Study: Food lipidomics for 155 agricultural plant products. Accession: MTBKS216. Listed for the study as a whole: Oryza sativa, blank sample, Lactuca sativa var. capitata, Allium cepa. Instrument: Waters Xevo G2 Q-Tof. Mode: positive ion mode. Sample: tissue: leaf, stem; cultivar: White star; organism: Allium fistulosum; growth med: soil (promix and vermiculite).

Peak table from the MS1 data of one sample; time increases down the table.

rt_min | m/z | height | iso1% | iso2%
11.25 | 1007.9054 | 1.0e3 | - | -
11.25 | 934.9130 | 8.3e2 | 45 | -
11.25 | 895.8935 | 4.8e2 | - | -
11.25 | 852.8376 | 3.1e2 | - | -
11.25 | 714.5019 | 7.2e2 | - | -
11.25 | 536.4381 | 3.6e2 | - | -
11.26 | 690.4957 | 8.8e2 | - | -
11.26 | 893.5445 | 5.5e2 | 79 | -
11.26 | 714.5145 | 5.5e2 | - | -
11.26 | 955.9205 | 4.3e2 | - | -
11.26 | 1006.9219 | 6.5e2 | - | -
11.26 | 688.4759 | 4.6e2 | - | -
11.27 | 1006.8823 | 1.4e3 | 94 | -
11.27 | 871.5718 | 1.2e3 | - | -
11.27 | 981.7443 | 3.9e2 | - | -
11.27 | 167.0304 | 3.7e2 | - | -
11.27 | 279.1613 | 2.8e2 | - | -
11.27 | 918.8961 | 6.1e2 | 74 | -
11.27 | 983.7428 | 4.7e2 | - | -
11.27 | 982.7658 | 4.3e2 | 84 | -
11.27 | 637.6387 | 3.9e2 | - | -
11.28 | 1007.9287 | 9.1e2 | - | -
11.28 | 872.5520 | 7.5e2 | - | -
11.28 | 129.1004 | 3.6e2 | - | -
11.28 | 1047.9230 | 3.4e2 | - | -
11.28 | 671.4619 | 2.8e2 | - | -
11.28 | 170.1339 | 7.2e2 | - | -
11.28 | 942.9174 | 4.2e2 | - | -
11.28 | 1048.9027 | 3.0e2 | - | -
11.29 | 1066.9947 | 3.7e2 | - | -
11.29 | 536.4255 | 3.2e2 | - | -
11.29 | 1034.9651 | 2.9e2 | - | -
11.29 | 537.4354 | 2.8e2 | - | -
11.29 | 934.9247 | 6.6e2 | - | -
11.29 | 636.6603 | 5.4e2 | - | -
11.29 | 902.8751 | 3.5e2 | - | -
11.30 | 871.5687 | 1.1e3 | - | -
11.30 | 1086.0132 | 3.5e2 | - | -
11.30 | 391.2798 | 1.5e3 | - | -
11.30 | 149.9314 | 1.1e3 | - | -
11.30 | 688.4950 | 5.5e2 | - | -
11.31 | 111.0896 | 3.9e2 | - | -
11.32 | 954.9045 | 4.2e2 | - | -
11.33 | 279.1547 | 6.5e2 | - | -
11.33 | 919.9202 | 6.4e2 | - | -
11.33 | 943.9303 | 4.2e2 | - | -
11.33 | 413.2653 | 4.2e2 | - | -
11.33 | 171.1477 | 3.8e2 | - | -
11.34 | 129.1029 | 5.1e2 | - | -
11.34 | 872.5890 | 4.7e2 | - | -
11.34 | 714.5105 | 4.5e2 | - | -
11.34 | 241.2026 | 4.1e2 | - | -
11.35 | 188.9565 | 8.6e2 | - | -
11.35 | 942.9180 | 5.1e2 | - | -
11.35 | 893.5572 | 4.6e2 | - | -
11.35 | 118.0859 | 4.3e2 | - | -
11.35 | 156.1127 | 3.2e2 | - | -
11.35 | 716.5271 | 5.3e2 | - | -
11.35 | 1006.9097 | 5.2e2 | - | -
11.35 | 918.9420 | 3.1e2 | - | -
11.35 | 170.1288 | 1.2e3 | - | -
11.35 | 690.5070 | 9.1e2 | - | -
11.35 | 871.5544 | 7.3e2 | - | -
11.35 | 894.8686 | 7.2e2 | - | -
11.35 | 759.5557 | 3.7e2 | - | -
11.35 | 1034.9519 | 3.5e2 | - | -
11.35 | 782.5410 | 3.4e2 | - | -
11.35 | 171.1379 | 3.3e2 | - | -
11.35 | 1195.1678 | 3.0e2 | - | -
11.36 | 871.5864 | 7.3e2 | - | -
11.36 | 207.1556 | 3.9e2 | - | -
11.36 | 279.0924 | 3.3e2 | - | -
11.36 | 171.1521 | 3.3e2 | - | -
11.37 | 688.4839 | 3.9e2 | - | -
11.37 | 894.5534 | 2.9e2 | - | -
11.37 | 918.9220 | 2.9e2 | - | -
11.37 | 1007.8941 | 2.8e2 | - | -
11.37 | 714.4998 | 8.5e2 | - | -
11.38 | 391.2837 | 1.7e3 | - | -
11.38 | 195.1252 | 3.4e2 | - | -
11.38 | 147.9317 | 1.3e3 | - | -
11.38 | 697.4781 | 3.6e2 | - | -
11.38 | 1197.1282 | 3.2e2 | - | -
11.39 | 893.5035 | 3.7e2 | - | -
11.40 | 188.9584 | 8.3e2 | - | -
11.40 | 198.1602 | 4.1e2 | - | -
11.40 | 338.3362 | 3.5e2 | - | -
11.41 | 1195.1207 | 4.9e2 | - | -
11.41 | 1196.1423 | 6.0e2 | - | -
11.41 | 782.5662 | 3.7e2 | - | -
11.42 | 934.9088 | 5.9e2 | - | -
11.42 | 973.9384 | 4.4e2 | - | -
11.42 | 688.5013 | 5.4e2 | - | -
11.42 | 1196.1136 | 3.5e2 | - | -
11.43 | 872.6174 | 5.4e2 | - | -
11.43 | 167.0361 | 4.1e2 | - | -
11.43 | 688.4669 | 3.1e2 | - | -
11.43 | 125.1077 | 2.9e2 | - | -
11.43 | 872.5706 | 7.0e2 | - | -
11.44 | 934.8848 | 6.7e2 | - | -
11.44 | 207.1600 | 5.0e2 | - | -
11.44 | 758.5700 | 3.6e2 | - | -
11.44 | 129.0997 | 3.0e2 | - | -
11.44 | 714.5084 | 5.7e2 | - | -
11.45 | 190.9585 | 9.1e2 | - | -
11.45 | 942.8916 | 6.5e2 | - | -
11.46 | 170.1306 | 9.8e2 | - | -
11.46 | 871.5728 | 8.9e2 | - | -
11.46 | 241.2031 | 6.2e2 | - | -
11.46 | 241.7055 | 3.5e2 | - | -
11.46 | 894.5244 | 3.2e2 | - | -
11.47 | 170.1287 | 9.8e2 | - | -
11.47 | 934.9066 | 8.6e2 | - | -
11.47 | 241.2008 | 4.0e2 | - | -
11.47 | 188.9569 | 9.9e2 | - | -
11.47 | 130.0505 | 3.5e2 | - | -
11.48 | 893.5242 | 6.5e2 | - | -
11.48 | 171.1516 | 5.6e2 | - | -
11.48 | 983.9240 | 4.3e2 | - | -
11.48 | 695.4681 | 3.0e2 | - | -
11.49 | 973.9496 | 4.5e2 | - | -
11.49 | 391.2827 | 1.6e3 | - | -
11.49 | 871.5589 | 9.0e2 | - | -
11.49 | 690.5105 | 8.9e2 | - | -
11.49 | 149.0276 | 5.0e2 | - | -
11.49 | 1021.8007 | 3.9e2 | - | -
11.49 | 111.0890 | 3.6e2 | - | -
11.50 | 715.5117 | 2.9e2 | - | -
11.50 | 688.4829 | 4.8e2 | - | -
11.51 | 149.9319 | 9.3e2 | - | -
11.51 | 118.0870 | 4.5e2 | - | -
11.51 | 167.0326 | 3.9e2 | - | -
11.51 | 782.5628 | 3.6e2 | - | -
11.51 | 1023.7943 | 4.0e2 | - | -
11.51 | 536.4412 | 3.7e2 | - | -
11.51 | 943.9131 | 1.4e3 | - | -
11.52 | 149.9287 | 1.1e3 | - | -
11.52 | 871.5701 | 8.6e2 | - | -
11.52 | 147.9356 | 7.6e2 | - | -
11.52 | 944.9044 | 2.8e2 | - | -
11.52 | 209.0809 | 3.1e2 | - | -
11.52 | 758.5739 | 3.0e2 | - | -
11.53 | 872.5778 | 7.9e2 | 26 | -
11.53 | 893.5343 | 5.7e2 | - | -
11.53 | 688.5064 | 3.4e2 | - | -
11.53 | 690.5065 | 6.8e2 | - | -
11.54 | 758.5587 | 4.4e2 | - | -
11.54 | 1033.7583 | 3.4e2 | - | -
11.54 | 974.9462 | 4.0e2 | - | -
11.54 | 690.5347 | 3.1e2 | 39 | -
11.55 | 712.4871 | 3.2e2 | 38 | -
11.55 | 338.3377 | 3.1e2 | - | -
11.56 | 716.5087 | 3.5e2 | - | -
11.56 | 279.1566 | 3.8e2 | - | -
11.57 | 871.6085 | 4.0e2 | - | -
11.58 | 188.9592 | 9.5e2 | - | -
11.58 | 129.0944 | 3.5e2 | - | -
11.58 | 723.7745 | 3.4e2 | - | -
11.58 | 894.5381 | 3.4e2 | - | -
11.58 | 873.5834 | 2.9e2 | - | -
11.59 | 688.4788 | 5.0e2 | - | -
11.59 | 932.9251 | 7.4e2 | - | -
11.59 | 871.5492 | 4.9e2 | - | -
11.59 | 715.5166 | 3.2e2 | - | -
11.59 | 139.1258 | 2.8e2 | - | -
11.59 | 129.1022 | 6.2e2 | - | -
11.59 | 171.1456 | 6.2e2 | - | -
11.60 | 893.5015 | 4.2e2 | - | -
11.60 | 111.0888 | 3.0e2 | - | -
11.60 | 170.1302 | 8.5e2 | - | -
11.60 | 111.0928 | 3.5e2 | - | -
11.60 | 689.4951 | 3.2e2 | - | -
11.61 | 279.1611 | 4.2e2 | - | -
11.61 | 392.2818 | 4.5e2 | - | -
11.61 | 118.0875 | 3.5e2 | - | -
11.61 | 716.5189 | 3.3e2 | - | -
11.62 | 147.9318 | 1.1e3 | - | -
11.62 | 536.4360 | 3.5e2 | - | -
11.63 | 893.5434 | 4.7e2 | - | -
11.63 | 969.9337 | 4.7e2 | - | -
11.64 | 149.9271 | 5.5e2 | - | -
11.64 | 118.0847 | 4.2e2 | - | -
11.65 | 391.2874 | 1.6e3 | - | -
11.65 | 690.5048 | 6.5e2 | - | -
11.65 | 688.4961 | 6.0e2 | - | -
11.65 | 714.5211 | 4.3e2 | - | -
11.65 | 872.5758 | 5.3e2 | - | -
11.65 | 716.5275 | 3.6e2 | - | -
11.66 | 758.5608 | 3.7e2 | - | -
11.66 | 1023.9320 | 3.4e2 | - | -
11.66 | 413.2633 | 2.9e2 | - | -
11.67 | 893.5556 | 3.5e2 | - | -
11.68 | 129.1028 | 5.2e2 | - | -
11.68 | 536.4177 | 3.4e2 | - | -
11.68 | 1022.9483 | 6.6e2 | - | -
11.68 | 969.9446 | 5.1e2 | - | -
11.68 | 241.2041 | 4.0e2 | - | -
11.69 | 392.2876 | 5.9e2 | - | -
11.69 | 167.0345 | 4.1e2 | - | -
11.69 | 716.5173 | 3.0e2 | - | -
